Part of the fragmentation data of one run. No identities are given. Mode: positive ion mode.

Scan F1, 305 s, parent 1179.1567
(115.0871,0.08) (183.1459,0.18)
(198.1224,0.12) (211.1451,0.28)
(226.1194,1.00) (227.1204,0.09)
(257.1251,0.06) (309.1567,0.09)
(323.1718,0.20) (324.1577,0.08)
(327.1613,0.08) (339.2022,0.11)
(341.1798,0.62) (342.1815,0.12)
(356.1859,0.07) (422.2294,0.08)
(436.2572,0.19) (440.2508,0.10)
(470.2371,0.07) (483.2899,0.08)
(487.2707,0.08) (507.2285,0.09)
(511.2822,0.15) (533.3113,0.09)
(574.8294,0.07) (624.3632,0.10)
(640.3715,0.11) (641.3798,0.08)
(721.4232,0.12) (753.4485,0.09)
(806.4301,0.08) (887.4760,0.18)
(905.5185,0.07) (906.4848,0.14)
(1059.6160,0.16) (1060.6223,0.09)

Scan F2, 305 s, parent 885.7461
(115.0848,0.08) (116.0700,0.10)
(183.1454,0.15) (198.1254,0.13)
(211.1455,0.33) (217.1331,0.08)
(226.1174,1.00) (227.1213,0.12)
(260.1058,0.09) (309.1557,0.11)
(323.1719,0.22) (327.1658,0.11)
(339.2008,0.12) (341.1822,0.27)
(408.2581,0.10) (436.2532,0.16)
(444.2357,0.12) (466.2393,0.08)
(470.2458,0.12) (484.7830,0.08)
(507.2172,0.16) (511.2920,0.15)
(533.3093,0.09) (575.3311,0.11)
(598.2988,0.11) (624.3673,0.11)
(625.3672,0.09) (626.3803,0.08)
(626.8841,0.08) (640.3802,0.18)
(640.8781,0.13) (641.3956,0.10)
(697.3627,0.09) (753.4418,0.12)
(754.4470,0.09) (881.5440,0.08)

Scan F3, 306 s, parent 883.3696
(115.0846,0.15) (130.1054,0.10)
(183.1491,0.65) (198.1231,0.26)
(211.1422,0.35) (217.1386,0.13)
(223.1566,0.10) (226.1175,1.00)
(227.1007,0.12) (227.1269,0.18)
(251.1538,0.10) (323.1729,0.36)
(327.1662,0.18) (341.1775,0.24)
(342.1817,0.13) (354.1844,0.10)
(436.2569,0.20) (440.2512,0.12)
(470.2450,0.20) (483.2928,0.12)
(484.7823,0.11) (507.2162,0.30)
(511.2876,0.16) (533.3113,0.13)
(598.3005,0.11) (624.3716,0.20)
(631.3882,0.15) (640.3791,0.14)
(640.8877,0.10) (697.3714,0.15)
(721.4138,0.10) (753.4639,0.11)
(807.4674,0.10) (822.4673,0.13)
(834.5123,0.10) (881.5333,0.10)

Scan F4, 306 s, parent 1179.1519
(183.1486,0.20) (197.1288,0.08)
(198.1256,0.12) (211.1443,0.23)
(226.1178,1.00) (227.1172,0.16)
(228.1156,0.08) (257.1301,0.12)
(295.1739,0.09) (305.1584,0.08)
(311.2062,0.08) (323.1735,0.09)
(324.1556,0.10) (339.2065,0.10)
(341.1816,0.58) (342.1790,0.10)
(388.1661,0.10) (408.2589,0.08)
(436.2561,0.45) (437.2505,0.08)
(440.2412,0.10) (448.2268,0.09)
(530.8033,0.08) (533.3111,0.12)
(598.3018,0.08) (599.3098,0.09)
(624.3711,0.12) (640.3816,0.08)
(697.3896,0.09) (753.4379,0.10)
(887.4792,0.08) (905.4985,0.11)
(906.4789,0.08) (946.5262,0.13)
(1059.6306,0.16) (1131.5962,0.08)

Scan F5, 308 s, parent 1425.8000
(183.1482,0.25) (198.1249,0.12)
(211.1418,0.20) (226.1169,1.00)
(227.1189,0.18) (323.1709,0.25)
(327.1669,0.15) (339.2011,0.12)
(388.1629,0.18) (408.2589,0.12)
(419.2278,0.10) (436.2555,0.78)
(437.2558,0.13) (484.7907,0.10)
(487.2734,0.11) (511.2849,0.22)
(598.3000,0.28) (624.3730,0.40)
(640.3781,0.15) (640.8840,0.16)
(666.3541,0.11) (697.3698,0.11)
(834.4979,0.10) (893.4844,0.12)
(894.4898,0.12) (946.5303,0.11)
(1016.5800,0.12) (1059.6244,0.10)
(1060.6281,0.11) (1143.6500,0.14)
(1189.9183,0.13) (1190.1661,0.10)
(1190.4141,0.18) (1190.9099,0.11)
(1191.1678,0.10) (1354.4382,0.10)

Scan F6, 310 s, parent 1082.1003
(169.1328,0.21) (181.0934,0.16)
(183.1478,0.35) (203.1208,0.19)
(211.1411,0.24) (212.1483,0.18)
(226.1198,1.00) (227.1246,0.16)
(230.1093,0.12) (242.1497,0.12)
(310.2136,0.18) (323.1697,0.31)
(327.1671,0.27) (339.2010,0.19)
(342.1821,0.23) (354.1744,0.16)
(397.2244,0.12) (448.2282,0.13)
(452.2798,0.12) (453.2403,0.21)
(464.2325,0.12) (507.2189,0.13)
(511.2873,0.35) (512.2919,0.15)
(552.3094,0.13) (598.3080,0.13)
(631.3662,0.14) (640.3945,0.19)
(640.8724,0.13) (663.4181,0.13)
(729.4129,0.13) (862.4836,0.27)
(863.4821,0.14) (905.4725,0.12)
(946.5241,0.12) (1059.6376,0.13)

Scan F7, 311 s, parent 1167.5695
(115.0868,0.18) (183.1493,0.41)
(198.1254,0.16) (211.1417,0.24)
(226.1174,1.00) (226.1550,0.31)
(227.1188,0.19) (323.1711,0.44)
(327.1626,0.18) (339.1982,0.22)
(354.1752,0.25) (436.2566,0.49)
(448.2299,0.27) (452.2827,0.13)
(470.2418,0.18) (473.7721,0.14)
(507.2224,0.20) (511.2859,0.22)
(512.2902,0.15) (598.3045,0.31)
(606.3535,0.16) (624.3650,0.30)
(640.3713,0.34) (663.4219,0.15)
(666.3615,0.15) (697.3732,0.22)
(721.4276,0.14) (784.9337,0.19)
(889.5115,0.14) (893.9877,0.16)
(946.5331,0.18) (1016.0900,0.14)
(1016.3223,0.13) (1059.6008,0.32)
(1060.6238,0.15) (1143.6591,0.21)

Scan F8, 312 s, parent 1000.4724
(110.0721,0.14) (169.1352,0.16)
(183.1480,0.44) (198.1235,0.24)
(200.1387,0.15) (211.1430,0.39)
(215.1397,0.12) (226.1166,1.00)
(227.1234,0.15) (252.1074,0.13)
(268.1264,0.50) (286.1386,0.32)
(309.1612,0.17) (323.1711,0.28)
(327.1674,0.32) (353.2114,0.13)
(354.1754,0.28) (355.1757,0.15)
(371.2202,0.17) (381.2165,0.24)
(382.2197,0.17) (397.2225,0.12)
(399.2227,0.20) (426.2343,0.13)
(436.2572,0.23) (448.2309,0.12)
(471.2466,0.13) (507.2198,0.20)
(519.2670,0.13) (598.3004,0.21)
(624.3696,0.25) (664.4207,0.14)
(812.4366,0.15) (862.4724,0.19)
(905.4749,0.17) (947.5275,0.15)

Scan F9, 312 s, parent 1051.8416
(110.0722,0.18) (155.1172,0.25)
(169.1330,0.39) (183.1483,0.66)
(197.1283,0.42) (198.1279,0.23)
(203.1205,0.56) (205.1197,0.20)
(211.1441,0.57) (226.1182,1.00)
(226.1527,0.24) (227.1208,0.17)
(230.1136,0.18) (280.1600,0.18)
(309.1578,0.15) (310.2117,0.17)
(323.1728,0.33) (327.1686,0.24)
(342.1850,0.15) (354.1742,0.43)
(356.1885,0.21) (436.2529,0.38)
(453.2456,0.21) (466.2449,0.15)
(470.2402,0.20) (511.2918,0.23)
(525.3516,0.18) (533.3074,0.19)
(598.3126,0.25) (624.3709,0.33)
(625.3710,0.16) (663.4135,0.15)
(697.3698,0.33) (862.4823,0.21)
(922.4793,0.17) (947.5378,0.16)

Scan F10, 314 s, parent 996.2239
(86.0970,0.16) (183.1487,0.57)
(198.1247,0.27) (205.1174,0.20)
(211.1430,0.44) (226.1182,1.00)
(226.1551,0.21) (233.1283,0.18)
(242.1154,0.19) (268.1284,0.58)
(280.1686,0.18) (286.1364,0.40)
(323.1713,0.50) (325.1863,0.18)
(327.1640,0.29) (353.2188,0.19)
(354.1744,0.44) (356.1938,0.18)
(371.2266,0.24) (381.2103,0.34)
(399.2209,0.46) (436.2516,0.25)
(437.2606,0.17) (448.2291,0.21)
(453.2464,0.22) (470.2414,0.23)
(507.2231,0.24) (511.2893,0.35)
(552.3172,0.16) (596.3760,0.17)
(624.3702,0.48) (625.3650,0.21)
(697.3696,0.25) (729.4095,0.17)
(873.5606,0.22) (980.2067,0.18)

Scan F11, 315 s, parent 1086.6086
(183.1494,0.66) (198.1234,0.24)
(205.1183,0.16) (211.1433,0.40)
(226.1194,1.00) (227.1218,0.19)
(268.1305,0.63) (280.1653,0.22)
(286.1370,0.45) (309.1555,0.17)
(323.1725,0.50) (327.1691,0.25)
(342.1837,0.15) (354.1763,0.39)
(363.2029,0.18) (371.2273,0.24)
(381.2140,0.40) (382.2206,0.16)
(399.2225,0.35) (422.2442,0.16)
(426.2325,0.20) (436.2523,0.29)
(437.2587,0.15) (453.2443,0.27)
(507.2237,0.23) (511.2870,0.19)
(533.3060,0.17) (572.3291,0.17)
(598.3038,0.24) (624.3759,0.40)
(697.3651,0.23) (698.3737,0.15)
(862.4752,0.25) (946.5295,0.18)
(1059.6222,0.25) (1060.6182,0.16)

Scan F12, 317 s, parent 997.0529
(101.0715,0.16) (110.0691,0.19)
(169.1322,0.14) (183.1484,0.25)
(197.1283,0.13) (198.1258,0.17)
(211.1439,0.59) (226.1180,1.00)
(227.1223,0.12) (242.1149,0.14)
(242.1509,0.14) (257.1221,0.16)
(261.1222,0.13) (268.1310,0.42)
(280.1644,0.16) (286.1399,0.23)
(323.1707,0.26) (354.1759,0.29)
(371.2347,0.11) (381.2155,0.15)
(397.2296,0.12) (399.2308,0.18)
(436.2555,0.13) (440.2475,0.16)
(452.2874,0.16) (453.2514,0.15)
(470.2425,0.17) (507.2249,0.17)
(533.3034,0.13) (572.3250,0.13)
(598.3185,0.13) (624.3744,0.17)
(625.3808,0.11) (697.3774,0.25)
(862.4845,0.17) (905.4887,0.13)

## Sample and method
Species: Homo sapiens
Instrument: maXis
Clinical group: healthy
Material: breast milk
Method: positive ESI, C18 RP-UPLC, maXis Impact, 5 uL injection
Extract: methanol-water (4:1)
